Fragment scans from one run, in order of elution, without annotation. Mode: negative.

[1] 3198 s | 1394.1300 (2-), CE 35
835.5273 99
877.4832 337
967.5227 101
991.4421 109
1009.5619 96
1025.5189 159
1033.3416 99
1051.4558 108
1169.6156 132
1187.5679 701
1205.6680 659
1229.7239 227
1231.6445 117
1247.5682 867
1289.5299 244
1333.4973 596
1351.5703 999
1375.5167 285

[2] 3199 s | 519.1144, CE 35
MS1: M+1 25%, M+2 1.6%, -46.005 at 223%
269.1366 75
473.1809 999

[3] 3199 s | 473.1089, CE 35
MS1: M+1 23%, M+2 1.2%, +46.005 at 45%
268.0496 999
269.0908 719
270.0852 138
311.0740 62
341.1363 41

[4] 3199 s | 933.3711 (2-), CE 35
473.1853 679
515.2106 587
593.5143 128
597.1211 222
616.5845 210
636.6567 112
654.2995 214
866.5823 165
888.6819 482
897.3477 110
903.4866 215
912.1519 106
914.4307 386
915.5881 374
1309.4393 195
1350.9600 181
1351.6100 666
1393.6215 999

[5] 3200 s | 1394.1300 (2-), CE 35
835.5249 93
877.5831 221
967.6101 104
991.3319 154
1009.4695 120
1025.6230 93
1043.5176 102
1051.5658 108
1169.5322 142
1187.6055 651
1205.5717 652
1229.5546 240
1231.5870 102
1247.5547 775
1289.5070 321
1333.5649 595
1351.5166 999
1375.5157 349

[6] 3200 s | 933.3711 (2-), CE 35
268.2359 44
269.0445 108
473.1813 922
515.2233 559
557.1909 75
624.4348 56
654.3576 308
655.0033 108
675.1690 150
675.8762 91
912.2237 89
915.4072 95
1291.4265 45
1309.6128 71
1351.5851 637
1352.7144 164
1393.5632 999
1394.6067 232

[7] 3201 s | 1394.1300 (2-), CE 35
835.6046 75
877.4446 221
967.4978 78
991.5198 111
1025.4884 156
1033.3608 128
1043.5330 120
1051.5382 72
1169.6272 149
1187.5980 620
1205.5435 758
1229.5223 180
1231.5165 120
1247.5723 905
1289.5170 367
1333.5774 841
1351.5260 999
1375.4995 324

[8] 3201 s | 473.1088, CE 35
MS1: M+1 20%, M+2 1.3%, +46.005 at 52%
268.0645 999
269.0363 691
270.1324 136
311.1201 77
312.1161 43

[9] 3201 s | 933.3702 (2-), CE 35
269.0684 133
473.1739 873
515.2068 407
516.2734 48
557.2858 59
624.3917 42
654.3576 170
654.9584 49
675.4692 225
912.2446 120
1309.5353 97
1351.5511 531
1352.6315 160
1393.5692 999
1394.6603 171

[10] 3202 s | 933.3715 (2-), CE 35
269.1510 143
473.2044 787
515.2398 610
552.4026 56
557.2278 91
606.3504 57
624.3720 107
645.3055 51
654.3332 370
675.3945 236
889.4896 80
912.1745 113
914.8328 62
915.6567 86
1291.5496 58
1309.5471 69
1351.5752 691
1393.5968 999

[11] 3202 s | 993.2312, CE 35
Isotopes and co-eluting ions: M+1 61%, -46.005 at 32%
586.4144 71
708.7162 63
730.6416 87
877.6301 66
904.9336 69
930.2809 63
931.5554 140
948.4740 470
949.5330 377
950.5177 70
956.4617 150
962.5945 148
963.6738 69
968.1604 118
970.7788 123
974.5062 999
975.4111 684
977.8469 94

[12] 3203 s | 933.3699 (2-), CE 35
406.2348 77
473.2273 530
515.2057 576
574.5528 100
654.3751 218
675.3192 96
747.5373 75
832.4703 84
888.6141 162
889.5241 125
902.7710 115
903.6292 87
912.3322 125
915.4660 65
1291.5007 155
1309.6189 166
1351.6292 859
1393.5449 999

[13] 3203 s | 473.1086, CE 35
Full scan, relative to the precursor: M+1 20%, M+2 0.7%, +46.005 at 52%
268.0522 999
269.0744 596
270.1448 124
311.1007 75

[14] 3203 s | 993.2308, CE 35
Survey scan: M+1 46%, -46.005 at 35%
546.2283 81
559.3025 75
586.3586 88
651.5227 84
730.7212 124
827.5831 137
877.4373 110
887.5472 82
901.3221 121
948.5446 478
949.5562 509
956.1794 97
958.3481 128
962.6561 147
963.5687 214
971.1306 130
974.5377 999
975.6255 944

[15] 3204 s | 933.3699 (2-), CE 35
268.1417 63
269.0726 126
473.2472 831
474.2087 69
515.2214 467
516.3142 72
557.2181 86
624.3972 48
654.4755 430
675.3214 106
675.9235 66
912.4527 154
1309.5433 90
1351.6010 589
1352.5760 171
1393.5638 999
1394.5909 170

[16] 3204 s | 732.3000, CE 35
207.0823 79
405.2907 999
406.3140 207
455.5087 119
504.4410 123
524.3322 60
568.5234 76
687.6085 75
714.2687 381

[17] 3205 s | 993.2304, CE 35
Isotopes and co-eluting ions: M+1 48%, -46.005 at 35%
555.5397 107
579.1086 93
685.4425 75
723.4781 82
730.5212 173
731.8221 73
780.9242 75
818.7184 84
861.8335 74
948.4340 380
949.5538 426
957.6254 121
962.1321 236
963.0867 126
963.8098 183
971.0330 118
974.5073 987
975.4022 999

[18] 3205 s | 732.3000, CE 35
207.1183 70
275.0970 47
292.2946 65
405.3140 999
406.3762 183
455.4201 117
504.4036 127
524.3416 81
568.5084 83
687.6259 89
714.3274 534

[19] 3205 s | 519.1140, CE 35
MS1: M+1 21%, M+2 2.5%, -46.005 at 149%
269.0607 64
270.0932 44
473.1638 352
474.1666 999

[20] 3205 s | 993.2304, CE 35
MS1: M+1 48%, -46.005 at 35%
562.3364 999
724.4026 85
949.5300 55
950.5991 55
964.6371 42
975.5491 187
976.5312 137

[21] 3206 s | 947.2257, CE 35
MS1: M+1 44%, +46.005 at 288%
473.2019 42
531.3239 54
615.6758 62
616.5544 44
634.5598 51
831.6031 58
885.4246 46
902.4933 235
903.5417 205
911.4634 146
912.4473 166
915.2752 87
916.2867 62
928.4217 999
929.3848 492
930.2686 64

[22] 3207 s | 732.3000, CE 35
207.1767 69
292.2414 46
405.2995 999
406.3300 171
455.4483 107
504.4081 117
505.4003 50
524.3683 148
568.4705 52
569.5728 43
687.6035 74
714.2657 797

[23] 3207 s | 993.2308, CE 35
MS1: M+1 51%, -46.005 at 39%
562.3879 999
604.3743 41
949.5168 88
950.5422 50
971.9502 43
975.5138 168
976.5687 129

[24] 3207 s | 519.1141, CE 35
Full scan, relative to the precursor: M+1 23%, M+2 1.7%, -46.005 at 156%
269.1266 44
270.1590 60
473.3140 345
474.1871 999

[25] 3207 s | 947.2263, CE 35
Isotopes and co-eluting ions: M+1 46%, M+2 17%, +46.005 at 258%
831.5859 102
832.5539 57
902.4936 138
903.6732 58
911.5258 219
912.5229 68
928.5070 999
929.4925 332

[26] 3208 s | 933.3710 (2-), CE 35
268.0652 70
269.1370 116
473.2128 999
474.1758 178
515.2025 614
516.2656 108
557.2261 103
624.5547 56
633.6322 62
654.5789 418
675.5363 236
912.5578 160
1309.6278 94
1310.7164 47
1351.5260 595
1352.5376 407
1393.5221 876
1394.5917 709

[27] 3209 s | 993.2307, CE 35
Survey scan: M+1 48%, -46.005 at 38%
562.3920 999
604.4479 54
724.4461 86
949.5532 133
950.5820 50
962.8605 95
963.5848 67
964.6046 61
971.7148 106
975.5500 338
976.4103 116

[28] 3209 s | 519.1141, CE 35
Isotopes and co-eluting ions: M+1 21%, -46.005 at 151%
269.0736 64
270.1557 43
473.1788 346
474.1702 999

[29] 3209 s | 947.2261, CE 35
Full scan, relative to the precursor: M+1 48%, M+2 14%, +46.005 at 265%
831.5668 135
832.5877 54
902.5257 103
903.6033 60
911.3491 349
912.4415 192
916.3725 50
928.4867 999
929.4907 460

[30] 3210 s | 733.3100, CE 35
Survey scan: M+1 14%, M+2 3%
405.3952 79
406.3301 148
524.3071 139
525.4247 64
714.3336 999
715.3940 381

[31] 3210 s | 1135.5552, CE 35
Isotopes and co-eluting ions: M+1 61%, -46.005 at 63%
492.4522 98
706.6698 99
740.3351 100
888.5219 98
933.9921 82
972.5797 174
1006.7040 94
1018.7522 85
1090.5444 211
1091.5403 286
1099.5020 147
1100.1223 100
1104.7040 222
1105.4406 156
1107.9487 95
1113.3958 110
1116.7091 737
1117.5864 999

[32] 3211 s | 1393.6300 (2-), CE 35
817.4316 116
877.5214 217
967.4757 108
1009.5494 139
1025.6188 167
1033.2937 102
1043.6538 139
1169.4907 153
1187.6375 553
1205.5944 856
1229.5100 224
1231.7231 136
1247.5709 862
1289.4856 426
1333.0222 121
1333.6624 849
1351.5649 999
1375.5232 295

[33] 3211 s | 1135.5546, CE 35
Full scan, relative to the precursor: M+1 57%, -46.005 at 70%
586.5356 113
632.6121 124
659.4086 99
693.5455 122
869.3695 132
1029.9542 125
1038.3015 127
1061.9387 107
1073.5668 170
1079.8510 109
1090.7159 200
1091.7050 659
1104.6100 158
1105.6404 271
1108.1685 113
1114.0343 234
1116.6847 999
1117.6577 924

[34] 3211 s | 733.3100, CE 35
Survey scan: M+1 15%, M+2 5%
405.2870 50
406.3904 57
524.3413 138
525.4072 41
714.3620 999
715.3113 334

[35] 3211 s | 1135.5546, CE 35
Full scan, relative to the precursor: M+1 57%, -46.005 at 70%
746.7245 64
890.5201 73
906.2057 128
960.5264 85
973.5190 91
977.6036 98
1005.6348 117
1075.6748 86
1088.8047 67
1091.5032 205
1092.6077 268
1100.2417 148
1105.0604 170
1106.5999 96
1117.4786 287
1118.5344 999
1121.2556 113
1121.9906 79

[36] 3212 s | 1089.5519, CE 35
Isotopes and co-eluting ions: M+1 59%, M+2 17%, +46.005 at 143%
437.4235 83
589.5217 177
657.6365 999
703.5834 68
729.3538 487
747.4681 453
765.5157 101
865.4589 262
883.5991 79
909.4651 169
927.5906 510
1027.4777 351
1044.5925 52
1070.7817 290
1071.6002 639

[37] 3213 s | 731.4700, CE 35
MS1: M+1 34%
207.2257 83
275.2158 49
342.2661 43
405.3074 999
455.3939 130
504.3969 133
556.5730 40
568.4910 105
687.5922 83
714.3365 57

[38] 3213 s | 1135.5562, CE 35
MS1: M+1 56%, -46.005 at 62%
515.5092 46
610.9551 60
841.6544 136
902.6860 57
907.5547 51
967.6793 51
968.5375 81
1019.8092 50
1026.2815 60
1073.5847 130
1075.0012 58
1090.3781 104
1091.4966 198
1099.4075 64
1105.4097 73
1116.4900 280
1117.3478 999
1118.3402 49

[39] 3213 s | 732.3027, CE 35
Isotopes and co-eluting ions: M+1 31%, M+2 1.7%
524.3111 126
525.4081 51
714.3421 999
715.4051 355

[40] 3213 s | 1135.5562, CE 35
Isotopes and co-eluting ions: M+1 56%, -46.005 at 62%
711.5333 82
774.3531 114
882.2679 81
900.8357 160
941.8591 138
969.5558 477
987.6333 87
1009.6943 139
1046.5051 90
1048.3889 88
1074.2900 110
1091.8457 184
1092.4819 672
1093.7296 112
1102.4150 108
1105.6439 257
1117.8481 999
1118.6711 994

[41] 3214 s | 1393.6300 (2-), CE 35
877.4425 190
967.5736 121
991.4146 71
1009.5764 90
1025.6279 138
1033.4351 75
1043.6014 167
1051.4550 77
1169.5811 149
1187.6160 499
1205.5717 688
1229.4834 206
1231.6399 140
1247.5726 865
1289.4003 394
1333.4871 691
1351.5614 999
1375.5256 264

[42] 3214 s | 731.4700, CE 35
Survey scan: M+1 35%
207.2294 100
292.2815 58
360.3571 42
405.2971 999
406.3049 46
411.4727 46
455.3776 119
504.3777 129
524.3899 57
556.4934 41
568.5060 84
687.5885 82
713.6475 63
714.3602 145

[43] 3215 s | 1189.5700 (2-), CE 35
719.4406 47
763.5612 53
863.5184 45
881.5101 92
899.5299 41
907.5018 49
925.5551 187
967.5222 226
1009.5076 147
1025.6042 94
1043.5984 209
1061.5304 63
1085.5120 47
1129.5157 571
1147.6050 999
1984.5707 53

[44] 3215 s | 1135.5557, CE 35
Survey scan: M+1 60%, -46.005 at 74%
663.5979 107
728.7357 141
744.4684 91
794.8760 125
854.4523 107
960.7172 210
972.6295 85
1000.5989 88
1035.3073 142
1070.2052 245
1087.6405 137
1091.7358 255
1092.7266 169
1100.5769 118
1105.6298 484
1114.4609 176
1118.2998 999
1119.1411 86

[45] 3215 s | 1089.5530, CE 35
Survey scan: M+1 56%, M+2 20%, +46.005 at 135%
499.2065 51
587.3776 40
589.5055 122
657.4841 999
729.4828 423
747.5876 510
765.6544 85
865.4485 259
883.6888 81
909.5098 109
927.5731 486
1027.5684 334
1070.9465 132
1071.5797 657

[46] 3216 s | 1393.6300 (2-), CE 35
877.5359 216
967.5237 67
991.4281 64
1009.6068 98
1025.6134 126
1033.3856 69
1043.5645 150
1051.3737 89
1169.5559 165
1187.5791 539
1205.5784 654
1229.5199 205
1231.5002 134
1247.5707 776
1289.5110 323
1333.5229 671
1351.5247 999
1375.4862 254

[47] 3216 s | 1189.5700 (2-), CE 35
719.5200 42
749.5566 50
763.5359 55
767.5133 43
881.4481 136
907.4728 49
925.4336 160
967.4165 214
1009.5798 139
1025.4827 111
1043.4966 264
1061.5580 59
1129.5093 612
1147.0117 114
1147.6338 999
1170.5975 43

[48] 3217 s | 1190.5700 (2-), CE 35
763.4397 54
881.4569 104
882.5452 55
907.3796 61
925.5742 167
926.4980 57
967.4845 211
968.5392 107
1009.4734 150
1010.4796 66
1025.5002 150
1026.4397 62
1043.4819 168
1044.5518 103
1129.5508 451
1130.6356 285
1147.5256 999
1148.6130 492

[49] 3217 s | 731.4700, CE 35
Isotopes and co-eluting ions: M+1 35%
207.1167 80
275.1578 41
360.4042 47
405.2881 999
406.4034 59
455.4194 146
504.3852 110
524.3713 111
568.4092 64
687.4995 70
713.6832 110
714.3549 431

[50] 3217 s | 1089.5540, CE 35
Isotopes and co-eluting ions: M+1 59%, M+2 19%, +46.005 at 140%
589.5222 127
657.5221 968
729.4436 481
747.5875 495
765.4958 95
865.5701 270
883.5082 93
909.3693 138
927.4681 515
1027.5947 455
1045.6104 46
1058.2542 57
1071.4188 999

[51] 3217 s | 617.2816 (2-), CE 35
564.2756 67
572.7613 46
573.4082 428
594.3185 642
598.3574 47
1129.5521 89
1189.5336 999

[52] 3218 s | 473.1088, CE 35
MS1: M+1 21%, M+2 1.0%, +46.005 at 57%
268.0758 999
269.0609 676
311.0958 108
341.2077 45

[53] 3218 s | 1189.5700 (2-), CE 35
719.4246 52
881.4545 98
899.5120 48
925.4738 139
967.4995 197
1009.5548 132
1025.5555 116
1043.4568 197
1061.5092 41
1128.9025 41
1129.5907 433
1147.5676 999

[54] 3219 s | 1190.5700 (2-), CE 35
719.4507 71
749.5347 55
881.4629 120
925.4943 187
926.5071 65
967.4924 208
968.5369 116
1009.3951 144
1010.6349 54
1025.4401 128
1026.6375 74
1043.5173 235
1044.5414 114
1061.4666 61
1129.5304 536
1130.5365 359
1147.5437 999
1148.5383 504

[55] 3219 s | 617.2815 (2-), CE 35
242.2673 94
337.3898 41
487.2720 54
534.3408 49
543.2128 82
564.4655 64
572.5009 193
573.4216 631
574.4532 45
586.5373 50
594.2372 582
598.4060 109
599.3707 205
608.7598 74
1129.5614 99
1189.6010 999

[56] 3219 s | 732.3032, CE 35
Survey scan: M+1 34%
524.3438 51
525.3645 98
715.3666 999
716.2803 362

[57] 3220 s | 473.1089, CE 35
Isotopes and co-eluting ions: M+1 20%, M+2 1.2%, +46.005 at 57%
268.0268 999
269.0374 635
311.1494 104

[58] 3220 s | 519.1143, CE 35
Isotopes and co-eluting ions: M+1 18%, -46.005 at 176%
269.0937 79
473.1902 999

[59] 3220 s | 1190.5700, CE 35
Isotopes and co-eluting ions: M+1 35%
719.4904 70
749.5463 49
881.4951 146
925.3936 153
926.4977 99
967.4537 233
968.4879 130
1009.4773 132
1010.5972 73
1025.6051 148
1026.6377 60
1043.5044 209
1044.6538 160
1061.4958 44
1129.5457 563
1130.5792 350
1147.5524 999
1148.5514 598

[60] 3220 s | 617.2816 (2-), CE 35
564.2349 69
572.6294 97
573.4542 320
594.2802 550
598.2099 48
599.2989 91
1129.5447 63
1189.5416 999

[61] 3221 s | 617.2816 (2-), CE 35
564.3990 74
573.4088 388
594.3240 999
1129.5634 87
1189.5092 720
1190.6627 138

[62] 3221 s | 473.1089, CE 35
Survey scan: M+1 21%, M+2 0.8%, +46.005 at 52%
268.0077 999
269.1491 710
311.1564 119

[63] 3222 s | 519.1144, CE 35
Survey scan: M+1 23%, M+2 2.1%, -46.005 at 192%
269.1633 81
473.1581 999

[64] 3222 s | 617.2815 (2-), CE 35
564.2419 56
573.4730 348
594.2856 999
1129.4973 68
1189.5540 706
1190.6600 206

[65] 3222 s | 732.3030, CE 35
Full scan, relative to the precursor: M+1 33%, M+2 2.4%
524.3427 48
525.3497 113
715.3294 999
716.3773 346

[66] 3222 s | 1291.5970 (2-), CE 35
557.2960 94
965.4365 130
1023.6035 180
1041.5288 442
1145.5409 282
1169.2362 117
1187.5996 999
1188.9060 97
1189.5941 104
1229.4843 111
1231.5349 319
1247.9073 184
1248.9108 115
1249.7588 290
1270.3425 337
1273.6741 740
1393.4667 563
1975.1193 395

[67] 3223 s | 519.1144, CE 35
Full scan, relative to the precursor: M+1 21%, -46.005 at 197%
269.0851 76
473.1891 999

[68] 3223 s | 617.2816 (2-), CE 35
564.2652 52
573.3668 340
594.2654 999
1129.5015 62
1189.5406 633
1190.6085 127

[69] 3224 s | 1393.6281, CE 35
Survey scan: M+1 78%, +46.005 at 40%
877.4230 295
1025.5311 153
1043.5406 210
1051.5853 145
1169.5791 193
1187.5540 659
1205.5022 703
1206.5566 183
1229.4885 262
1231.6011 208
1247.5166 999
1248.6117 179
1289.4607 354
1333.5370 697
1334.6003 189
1351.5441 912
1352.6390 225
1375.4923 372

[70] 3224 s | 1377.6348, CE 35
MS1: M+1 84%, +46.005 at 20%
877.5806 186
967.4458 270
1009.4517 163
1025.4714 328
1027.5663 222
1043.3986 174
1051.4739 297
1153.5846 197
1171.0353 198
1171.6506 896
1189.0420 339
1189.6565 999
1213.5996 295
1231.4661 682
1273.4281 197
1317.5369 488
1335.6038 605
1359.4485 763

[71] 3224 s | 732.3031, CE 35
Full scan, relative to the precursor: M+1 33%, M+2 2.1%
524.3483 52
525.2830 115
715.3189 999
716.2851 317

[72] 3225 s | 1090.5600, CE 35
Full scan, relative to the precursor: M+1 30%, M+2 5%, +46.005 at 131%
589.4391 125
657.5229 999
658.6453 582
729.3845 460
730.4849 203
747.5142 440
748.5609 182
765.5704 104
865.5282 352
866.6201 122
883.6772 90
909.4718 53
927.5562 458
928.6431 291
1027.4313 300
1028.6611 129
1071.4857 757
1072.5582 484

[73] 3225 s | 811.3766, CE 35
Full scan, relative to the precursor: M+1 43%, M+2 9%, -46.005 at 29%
454.4948 269
467.3859 143
468.3495 144
580.4273 243
581.5069 244
582.5739 220
636.5056 94
682.6012 217
707.5272 169
765.1616 232
766.3436 168
767.3525 469
775.2790 295
780.4760 136
781.5976 249
792.5367 440
793.5839 999
802.8157 105

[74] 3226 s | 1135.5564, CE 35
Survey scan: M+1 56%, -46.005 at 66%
403.6617 54
709.5586 82
746.6396 84
869.4938 128
892.5627 55
911.3466 70
913.5187 113
944.0212 67
1046.6260 138
1063.7427 79
1075.6083 79
1093.4316 999
1095.2075 88
1105.5402 60
1106.5764 117
1107.7579 200
1118.8768 304
1119.7764 221

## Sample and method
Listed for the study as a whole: food metagenome, blank sample
MS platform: LTQ-FT (Thermo Fisher Scientific)
Sample: organism: food metagenome; food: Natto
Project: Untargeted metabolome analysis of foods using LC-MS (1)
